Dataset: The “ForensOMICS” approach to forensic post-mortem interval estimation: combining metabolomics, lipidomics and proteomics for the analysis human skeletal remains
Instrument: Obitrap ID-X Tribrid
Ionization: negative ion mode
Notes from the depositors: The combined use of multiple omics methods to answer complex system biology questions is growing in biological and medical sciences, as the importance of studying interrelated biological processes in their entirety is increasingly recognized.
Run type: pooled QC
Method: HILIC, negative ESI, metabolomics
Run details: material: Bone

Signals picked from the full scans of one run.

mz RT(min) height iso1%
554.205 1.67 1.4e5 -
555.238 1.67 1.3e5 -
398.116 1.67 1.2e5 -
386.116 1.67 1.1e5 -
483.169 1.67 1.1e5 -
354.090 1.67 1.1e5 -
425.163 1.67 1.1e5 -
538.211 1.67 9.9e4 -
743.204 1.67 9.7e4 -
611.386 1.67 9.6e4 -
638.275 1.67 9.5e4 -
445.156 1.67 9.3e4 -
527.245 1.67 9.0e4 -
637.430 1.67 9.0e4 -
368.105 1.67 8.6e4 -
495.220 1.67 8.4e4 -
756.318 1.67 8.3e4 -
514.175 1.67 8.3e4 -
554.293 1.67 7.9e4 -
434.178 1.67 7.6e4 -
412.182 1.67 7.4e4 -
627.259 1.67 7.0e4 -
398.152 1.67 7.0e4 -
487.197 1.67 6.8e4 -
665.324 1.67 6.1e4 -
551.205 1.67 6.1e4 -
486.218 1.67 5.7e4 -
535.250 1.67 5.6e4 -
357.139 1.67 5.4e4 -
385.221 1.67 5.3e4 -
425.214 1.68 2.4e5 -
526.210 1.68 2.2e5 40
423.198 1.68 2.0e5 -
455.137 1.68 1.8e5 -
377.232 1.68 1.6e5 -
355.247 1.68 1.6e5 -
382.121 1.68 1.6e5 -
427.230 1.68 1.5e5 -
384.101 1.68 1.4e5 -
536.234 1.68 1.4e5 -
414.111 1.68 1.4e5 -
367.210 1.68 1.3e5 -
593.255 1.68 1.3e5 44
548.018 1.68 1.3e5 -
498.217 1.68 1.3e5 -
485.184 1.68 1.2e5 -
373.171 1.68 1.2e5 -
495.255 1.68 1.2e5 -
555.276 1.68 1.2e5 -
456.207 1.68 1.2e5 -
540.226 1.68 1.1e5 -
590.969 1.68 1.1e5 -
518.223 1.68 1.1e5 -
608.262 1.68 1.0e5 -
429.159 1.68 1.0e5 -
469.189 1.68 9.9e4 -
582.288 1.68 9.7e4 -
541.260 1.68 9.4e4 -
442.191 1.68 9.4e4 -
400.132 1.68 9.4e4 -
397.258 1.68 8.9e4 -
439.179 1.68 8.7e4 -
537.266 1.68 8.7e4 -
568.221 1.68 8.6e4 -
426.197 1.68 8.6e4 -
481.315 1.68 8.5e4 -
465.246 1.68 8.4e4 -
481.240 1.68 8.4e4 -
385.257 1.68 7.9e4 -
397.171 1.68 7.7e4 -
527.282 1.68 7.6e4 -
393.226 1.68 7.3e4 -
454.192 1.68 7.2e4 -
515.282 1.68 6.7e4 -
370.258 1.68 6.7e4 -
414.147 1.68 6.6e4 -
455.225 1.68 6.5e4 -
422.202 1.68 6.5e4 -
453.209 1.68 6.4e4 -
357.226 1.68 6.3e4 -
473.235 1.68 6.2e4 -
666.307 1.68 6.1e4 -
372.138 1.68 6.1e4 -
429.195 1.68 5.7e4 -
571.236 1.68 5.7e4 -
651.309 1.68 4.7e4 -
444.971 1.69 2.4e5 -
497.394 1.69 2.4e5 34
370.121 1.69 2.1e5 -
455.174 1.69 1.6e5 -
427.179 1.69 1.6e5 -
396.187 1.69 1.6e5 -
410.202 1.69 1.4e5 -
654.106 1.69 1.4e5 -
497.271 1.69 1.3e5 -
625.401 1.69 1.3e5 -
363.142 1.69 1.1e5 -
483.378 1.69 1.1e5 -
525.266 1.69 1.1e5 -
490.229 1.69 1.1e5 -
